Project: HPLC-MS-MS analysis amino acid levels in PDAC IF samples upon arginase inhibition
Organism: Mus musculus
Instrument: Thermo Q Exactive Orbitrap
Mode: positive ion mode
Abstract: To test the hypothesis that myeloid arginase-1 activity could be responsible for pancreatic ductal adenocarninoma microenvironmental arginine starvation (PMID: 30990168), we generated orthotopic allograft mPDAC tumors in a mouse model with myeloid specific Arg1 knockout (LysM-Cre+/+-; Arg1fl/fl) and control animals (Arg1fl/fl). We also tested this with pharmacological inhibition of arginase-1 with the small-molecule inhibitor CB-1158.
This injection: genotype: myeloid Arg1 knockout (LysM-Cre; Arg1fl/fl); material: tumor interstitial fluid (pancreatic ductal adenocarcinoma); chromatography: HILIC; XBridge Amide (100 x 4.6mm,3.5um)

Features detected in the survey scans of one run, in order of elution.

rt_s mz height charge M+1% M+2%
233 471.3388 1.3e5 2 51 -
233 449.3257 1.2e5 2 69 -
233 197.1535 1.0e5 - - -
233 179.1430 1.0e5 - - -
233 403.1745 8.6e4 - - -
233 215.1641 8.4e4 - - -
233 190.1258 6.5e4 - - -
233 244.1541 4.8e4 - - -
233 369.2743 4.6e4 - - -
233 304.2115 3.6e4 - - -
233 155.1065 3.4e4 - - -
233 141.0910 3.3e4 - - -
234 289.9284 3.3e5 - - -
234 273.9545 2.7e5 - - -
234 420.2012 2.7e5 1 24 -
234 316.2114 2.6e5 1 18 -
234 200.1644 1.8e5 - - -
234 151.0865 1.8e5 - - -
234 233.0782 1.7e5 - - -
234 441.1304 1.1e5 - - -
234 381.1791 1.1e5 - - -
234 248.0697 8.6e4 - - -
234 115.0753 8.0e4 - - -
234 397.1532 7.8e4 - - -
234 283.1174 7.2e4 - - -
234 254.2477 6.5e4 - - -
234 257.9805 6.4e4 - - -
234 489.2590 5.7e4 - - -
234 149.0596 5.1e4 - - -
234 456.3156 4.8e4 - - -
234 313.1410 4.7e4 - - -
234 291.9262 4.4e4 - - -
234 161.1324 3.8e4 - - -
234 384.2950 3.6e4 - - -
234 365.2059 3.6e4 - - -
234 253.0254 3.0e4 - - -
234 324.2375 2.8e4 - - -
234 255.1588 2.6e4 - - -
236 303.2315 8.0e4 - - -
236 175.0865 4.7e4 - - -
236 211.0964 4.6e4 - - -
236 330.1226 2.8e4 - - -
237 154.1225 1.4e5 - - -
237 420.2868 3.9e4 - - -
237 450.3160 3.2e4 - - -
239 240.2320 1.1e5 - - -
239 180.1018 9.0e4 - - -
239 451.3635 8.5e4 - - -
239 390.0709 8.2e4 - - -
239 431.0973 8.1e4 - - -
239 415.2924 7.5e4 - - -
239 238.1202 6.1e4 - - -
239 431.2660 6.1e4 - - -
239 245.1857 6.0e4 - - -
239 149.1172 6.0e4 - - -
239 86.0236 4.2e4 - - -
239 311.1252 4.2e4 - - -
239 373.1532 4.0e4 - - -
239 454.2792 4.0e4 - - -
239 399.2500 3.9e4 - - -
239 146.0599 3.7e4 - - -
239 295.2263 3.6e4 - - -
239 464.3138 3.3e4 - - -
239 295.1510 2.7e4 - - -
240 198.1276 2.2e5 1 17 -
240 393.3103 1.9e5 1 22 -
240 301.1043 1.4e5 - - -
240 212.1644 1.1e5 - - -
240 461.2274 8.7e4 - - -
240 285.1306 7.9e4 - - -
240 243.1828 7.2e4 2 30 -
240 279.2317 7.1e4 - - -
240 442.3005 6.5e4 - - -
240 280.1752 5.1e4 - - -
240 283.1535 4.7e4 - - -
240 396.4557 4.6e4 - - -
240 398.2741 4.4e4 - - -
240 357.1794 4.4e4 - - -
240 494.3415 4.1e4 2 54 -
240 472.3284 4.0e4 - - -
240 190.1295 3.1e4 - - -
240 242.1750 3.0e4 - - -
240 327.1199 2.8e4 - - -
240 419.2027 2.7e4 - - -
240 309.2268 2.7e4 - - -
240 310.2221 2.5e4 - - -
242 216.1956 3.2e5 1 13 -
242 245.1381 1.4e5 - - -
242 186.1487 1.1e5 - - -
242 486.3265 5.3e4 - - -
242 354.2479 2.8e4 - - -
245 285.1096 2.5e5 1 15 -
245 358.3673 2.0e5 1 25 -
245 269.1358 1.6e5 - - -
245 146.1175 1.3e5 - - -
245 318.2383 1.1e5 - - -
245 219.1127 8.9e4 - - -
245 354.4088 8.1e4 - - -
245 229.1434 7.9e4 - - -
245 274.2375 7.6e4 - - -
